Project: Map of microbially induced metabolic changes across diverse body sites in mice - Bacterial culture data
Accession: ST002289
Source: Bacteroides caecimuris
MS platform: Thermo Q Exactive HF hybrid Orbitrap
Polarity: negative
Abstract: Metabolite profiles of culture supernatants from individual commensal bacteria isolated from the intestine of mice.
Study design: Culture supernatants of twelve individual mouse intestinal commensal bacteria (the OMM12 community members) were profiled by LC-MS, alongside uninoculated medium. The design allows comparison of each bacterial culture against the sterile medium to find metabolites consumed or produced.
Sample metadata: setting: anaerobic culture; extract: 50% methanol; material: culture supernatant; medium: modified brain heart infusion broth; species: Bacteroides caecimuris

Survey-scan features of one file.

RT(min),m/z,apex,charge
7.74,215.066,7.3e4,1
7.74,156.077,6.1e4,1
7.74,219.080,3.5e4,-
7.74,415.197,3.2e4,1
7.76,244.129,1.0e5,1
7.76,221.092,7.2e4,1
7.76,359.132,1.4e4,-
7.77,299.121,7.6e4,1
7.77,243.061,5.6e4,1
7.77,470.187,3.9e4,1
7.77,588.195,3.6e4,1
7.77,228.098,3.4e4,-
7.77,193.072,2.9e4,-
7.77,363.187,2.3e4,1
7.77,243.145,2.0e4,-
7.77,237.098,1.9e4,-
7.77,358.171,1.9e4,-
7.77,401.067,1.8e4,-
7.77,657.322,1.6e4,-
7.77,332.138,1.3e4,-
7.77,312.116,1.2e4,-
7.78,309.132,2.4e4,-
7.78,523.213,1.3e4,-
7.79,358.197,1.1e5,1
7.79,363.177,8.6e4,1
7.79,409.182,3.8e4,1
7.79,112.963,3.0e4,-
7.79,134.047,1.5e4,-
7.79,272.160,1.5e4,-
7.79,409.168,1.4e4,-
7.81,251.102,4.4e4,1
7.81,730.375,4.3e4,1
7.81,511.215,3.8e4,1
7.82,258.144,8.0e4,1
7.83,344.181,1.2e5,1
7.83,285.105,4.5e4,1
7.83,113.007,4.3e4,-
7.83,382.158,1.7e4,-
7.83,366.163,1.6e4,-
7.83,357.213,1.6e4,-
7.84,316.186,9.0e4,1
7.84,255.095,7.4e4,1
7.84,495.187,6.0e4,1
7.84,401.128,4.3e4,-
7.84,112.963,3.8e4,-
7.84,287.067,3.7e4,-
7.86,358.124,1.8e4,-
7.87,121.913,3.1e4,-
7.87,503.197,1.2e4,-
7.87,540.228,1.2e4,-
7.88,247.808,1.0e5,-
7.88,180.878,5.2e4,-
7.88,249.807,4.2e4,-
7.88,226.801,3.8e4,-
7.88,316.737,3.6e4,-
7.88,318.736,1.8e4,-
7.88,279.097,1.6e4,-
7.90,157.870,1.2e5,-
7.90,508.188,1.8e4,-
7.90,462.183,1.8e4,-
7.90,415.218,1.4e4,1
7.90,123.911,1.2e4,-
7.91,281.110,6.1e4,1
7.91,432.172,5.1e4,1
7.91,316.132,3.8e4,1
7.91,468.149,3.1e4,-
7.91,491.155,2.2e4,-
7.91,560.084,1.8e4,-
7.91,531.258,1.8e4,-
7.91,480.173,1.7e4,-
7.91,517.188,1.4e4,-
7.91,470.146,1.3e4,-
7.91,522.203,1.3e4,-
7.91,349.097,1.3e4,-
7.92,159.869,5.3e4,-
7.92,249.090,4.7e4,1
7.92,486.254,1.5e4,-
7.92,643.310,1.3e4,1
7.93,316.113,2.4e4,-
7.93,356.181,2.1e4,1
7.93,273.087,1.6e4,1
7.93,390.165,1.6e4,1
7.93,327.129,1.3e4,-
7.95,512.270,7.9e4,1
7.95,293.113,5.6e4,1
7.95,324.080,3.4e4,1
7.95,348.155,2.6e4,-
7.95,468.280,2.2e4,1
7.95,343.197,1.5e4,-
7.95,406.160,1.3e4,-
7.96,346.142,7.2e4,1
7.96,251.102,6.0e4,1
7.96,258.144,5.8e4,-
7.96,136.862,3.3e4,-
7.96,113.007,3.2e4,-
7.96,338.132,2.8e4,-
7.96,226.799,2.4e4,-
7.96,228.797,1.5e4,-
7.97,224.802,1.1e5,-
7.97,134.864,8.1e4,-
7.97,134.865,5.4e4,-
7.97,302.171,4.2e4,1
7.97,136.861,1.2e4,-
7.98,242.077,9.1e4,1
7.98,626.313,4.7e4,-
7.98,206.102,4.6e4,1
7.98,378.176,4.3e4,-
7.98,349.171,2.6e4,-
7.98,544.242,2.5e4,-
7.98,212.114,1.9e4,-
7.98,687.417,1.7e4,1
7.98,415.160,1.5e4,-
7.98,98.906,1.4e4,-
7.98,146.082,1.4e4,-
7.98,431.249,1.3e4,-
8.00,241.079,6.6e4,-
8.00,344.181,3.5e4,-
8.00,303.166,3.1e4,-
8.00,292.139,1.5e4,-
8.00,313.114,1.4e4,-
8.01,327.116,5.1e4,-
8.01,438.234,4.6e4,1
8.01,672.234,1.8e4,-
8.01,314.132,1.6e4,-
8.01,408.080,1.6e4,-
8.01,364.149,1.3e4,-
8.02,230.063,7.1e4,-
8.02,254.025,4.7e4,-
8.02,352.147,2.9e4,-
8.02,158.043,2.7e4,-
8.02,202.011,2.6e4,-
8.02,386.119,2.3e4,-
8.02,225.048,1.7e4,-
8.02,358.158,1.6e4,-
8.02,322.012,1.5e4,-
8.03,330.165,1.1e5,1
8.03,288.155,1.1e5,1
8.03,229.079,6.8e4,-
8.03,385.207,4.5e4,1
8.03,602.280,4.0e4,1
8.03,343.197,3.5e4,-
8.03,230.113,3.3e4,-
8.03,328.186,3.2e4,1
8.03,523.087,2.8e4,-
8.03,72.009,2.7e4,-
8.03,357.213,2.4e4,-
8.03,471.073,2.3e4,-
8.03,528.152,2.2e4,-
8.03,342.140,2.0e4,-
8.03,233.969,1.5e4,-
8.03,559.233,1.5e4,-
8.03,119.047,1.5e4,-
8.03,142.981,1.3e4,-
8.03,363.175,1.2e4,-
8.05,426.123,1.0e5,1
8.05,223.083,9.2e4,1
8.05,341.107,9.1e4,1
8.05,430.154,8.5e4,1
8.05,431.138,6.5e4,1
8.05,205.064,6.0e4,-
8.05,156.027,5.7e4,-
8.05,377.084,5.3e4,1
8.05,397.218,5.1e4,-
8.05,193.072,3.6e4,-
8.05,400.090,2.4e4,-
8.05,631.307,2.4e4,1
8.05,630.296,2.3e4,1
8.05,281.113,2.1e4,-
8.05,290.087,2.0e4,1
8.05,425.239,1.7e4,1
8.05,315.166,1.6e4,-
8.05,271.090,1.4e4,-
8.05,469.019,1.3e4,-
8.05,286.077,1.2e4,-
8.05,522.291,1.2e4,-
8.06,718.373,1.9e4,-
8.06,376.197,1.8e4,-
8.06,476.150,1.3e4,-
8.07,285.105,7.3e4,-
8.07,292.129,4.6e4,-
8.07,472.239,3.9e4,-
8.07,548.245,3.3e4,-
8.07,278.113,2.4e4,-
8.07,265.093,2.1e4,-
8.08,227.103,3.9e4,-
8.08,508.237,1.5e4,-
8.10,250.093,9.2e4,1
8.10,267.095,7.0e4,1
8.10,157.871,4.2e4,-
8.10,439.218,3.2e4,-
8.10,360.176,2.4e4,-
8.10,253.079,2.1e4,-
8.10,454.265,1.4e4,-
8.10,417.233,1.3e4,-
8.10,335.082,1.2e4,-
8.11,264.109,1.1e5,1
8.11,666.344,8.3e4,1
8.11,386.152,3.9e4,-
8.11,235.075,3.6e4,-
8.11,349.160,2.5e4,-
8.11,302.134,1.5e4,-
8.12,583.307,1.1e5,1
8.12,574.222,2.1e4,-
8.12,473.223,1.9e4,-
8.13,102.948,1.1e5,-
8.13,180.899,9.5e4,-
8.13,172.867,9.4e4,-
8.13,134.865,8.9e4,-
8.13,576.232,6.6e4,-
8.13,136.909,6.4e4,-
8.13,258.914,6.1e4,-
8.13,136.862,5.3e4,-
8.13,198.049,4.9e4,-
8.13,174.076,4.7e4,-
8.13,299.917,4.6e4,-
8.13,158.846,4.6e4,-
8.13,188.932,3.5e4,-
8.13,336.857,3.4e4,-
8.13,181.071,2.9e4,-
8.13,92.920,2.9e4,-
8.13,182.896,2.9e4,-
8.13,390.868,2.8e4,1
8.13,237.087,2.4e4,-
8.13,144.943,2.3e4,-
8.13,326.902,2.2e4,-
8.13,166.832,2.1e4,-
8.13,189.931,2.1e4,-
8.13,317.019,2.0e4,-
8.13,130.874,2.0e4,-
8.13,349.865,1.8e4,-
8.13,326.828,1.8e4,-
8.13,136.861,1.7e4,-
8.13,174.864,1.7e4,-
8.13,145.941,1.4e4,-
8.13,124.885,1.4e4,-
8.13,138.906,1.3e4,-
8.13,339.836,1.2e4,-
8.13,191.928,1.2e4,-
8.15,277.085,7.4e4,-
8.15,682.375,7.0e4,1
8.15,293.113,6.3e4,-
8.15,435.198,5.8e4,-
8.15,360.187,4.0e4,-
8.15,326.132,3.1e4,-
8.15,279.097,2.9e4,-
8.15,406.192,2.8e4,-
8.15,242.125,2.6e4,-
8.15,332.181,2.4e4,-
8.15,199.037,2.2e4,-
8.15,429.233,1.7e4,-
8.15,505.195,1.6e4,-
8.15,532.250,1.5e4,-
8.15,526.213,1.2e4,-
8.16,374.137,8.3e4,1
8.16,187.108,6.2e4,-
8.16,312.116,2.9e4,-
8.16,551.317,2.2e4,1
8.16,309.108,1.7e4,-
8.17,387.187,1.1e5,-
8.17,274.139,9.3e4,1
8.17,640.328,7.8e4,-
8.17,360.176,6.8e4,1
8.17,348.122,4.7e4,-
8.17,329.181,4.1e4,-
8.17,383.203,1.5e4,-
8.17,431.212,1.4e4,-
8.17,385.135,1.2e4,-
8.18,388.171,1.0e5,1
8.18,216.048,9.6e4,-
8.18,137.035,6.4e4,-
8.18,245.074,5.4e4,-
8.18,144.027,4.6e4,-
8.18,338.134,3.4e4,-
8.18,84.009,2.6e4,-
8.18,421.181,2.5e4,-
8.18,240.009,2.2e4,-
8.18,211.033,2.0e4,-
8.18,187.996,2.0e4,-
8.18,313.139,1.8e4,-
8.18,248.904,1.3e4,-
8.20,442.229,1.2e5,1
8.20,187.072,3.3e4,-
8.20,434.202,2.8e4,-
8.21,213.048,1.1e5,-
8.21,231.097,8.7e4,1
8.21,315.166,6.4e4,1
8.21,560.237,5.0e4,-
8.21,544.260,3.8e4,-
8.21,127.051,3.8e4,-
8.21,230.113,2.0e4,-
8.21,343.124,1.7e4,-
8.21,273.108,1.6e4,-
8.21,359.192,1.2e4,-
8.22,131.046,9.9e4,-
8.22,374.155,9.4e4,1
8.22,256.129,7.4e4,-
8.22,211.108,7.3e4,-
8.22,426.234,6.1e4,1
8.22,379.170,2.9e4,1
8.22,182.056,2.0e4,-
8.22,283.090,1.7e4,-
8.22,337.150,1.2e4,-
8.23,132.867,9.6e4,-
8.23,134.864,6.3e4,-
8.23,288.155,6.1e4,-
8.23,306.093,5.8e4,-
8.23,360.122,4.4e4,-
8.23,134.865,4.3e4,-
8.23,412.218,4.0e4,1
8.23,146.923,3.9e4,-
8.23,594.250,3.6e4,1
8.23,435.186,2.3e4,-
8.23,704.305,2.0e4,1
8.23,362.874,1.9e4,-
8.23,389.202,1.4e4,-
8.25,574.333,1.1e5,1
8.25,302.134,7.0e4,1
8.25,429.197,2.7e4,-
8.25,308.124,2.3e4,-
8.25,498.255,1.6e4,-
8.25,224.103,1.4e4,-
8.26,318.165,3.8e4,-
8.26,388.171,3.8e4,-
8.26,438.234,3.0e4,-
8.26,740.321,1.3e4,-
8.26,257.074,1.2e4,-
8.27,346.160,7.6e4,-
8.27,323.027,3.3e4,-
8.27,477.281,2.3e4,-
8.27,224.076,1.4e4,-
8.27,420.197,1.4e4,-
8.27,167.996,1.4e4,-
8.28,230.113,1.1e5,-
8.28,569.291,1.1e5,-
8.28,244.129,7.1e4,-
8.28,300.119,1.3e4,-
8.28,563.243,1.2e4,-
8.30,380.228,2.5e4,1
8.30,573.265,1.3e4,1
8.31,559.271,6.8e4,-
8.31,470.223,6.3e4,1
8.31,263.069,5.9e4,-
8.31,406.181,2.9e4,-
8.31,296.100,2.6e4,-
8.31,407.165,2.1e4,-
8.31,296.064,1.9e4,-
8.31,375.187,1.4e4,-
8.31,417.197,1.3e4,-
8.32,558.276,1.2e5,-
8.32,245.970,1.2e5,-
8.32,344.038,1.1e5,-
8.32,133.014,8.5e4,-
8.32,373.171,7.2e4,1
8.32,245.042,7.2e4,-
8.32,232.931,7.0e4,-
8.32,332.145,6.7e4,1
8.32,236.014,5.9e4,-
8.32,165.018,5.2e4,-
8.32,147.042,5.1e4,-
8.32,117.019,4.3e4,-
8.32,514.249,3.3e4,-
8.32,171.910,3.2e4,-
8.32,229.936,3.1e4,-
8.32,61.988,3.1e4,-
8.32,484.239,2.4e4,1
8.32,431.150,2.4e4,-
8.32,187.006,2.3e4,-
8.32,147.029,2.1e4,-
8.32,309.108,2.0e4,-
8.32,340.197,2.0e4,-
8.32,230.006,2.0e4,-
8.32,445.192,1.9e4,-
8.32,129.019,1.9e4,-
8.32,500.234,1.5e4,-
8.32,251.988,1.3e4,-
8.32,121.029,1.2e4,-
8.33,475.202,8.4e4,1
8.33,360.140,8.1e4,-
8.33,290.134,4.2e4,-
8.33,188.103,3.3e4,-
8.33,513.229,3.1e4,-
8.33,489.200,2.3e4,-
8.33,433.192,1.7e4,-
8.33,365.155,1.3e4,-
8.34,341.181,7.7e4,1
8.34,502.213,3.2e4,-
8.34,229.082,3.0e4,-
8.34,202.082,2.9e4,-
8.34,173.092,2.5e4,-
8.34,447.208,2.2e4,-
8.36,171.077,6.7e4,-
8.36,216.098,4.9e4,-
8.36,604.245,3.1e4,-
8.36,428.213,2.8e4,-
8.36,431.176,2.6e4,-
8.36,287.135,2.5e4,-
8.37,387.187,1.2e5,-
8.37,613.263,3.9e4,-
8.37,306.093,3.9e4,-
8.37,560.255,3.5e4,1
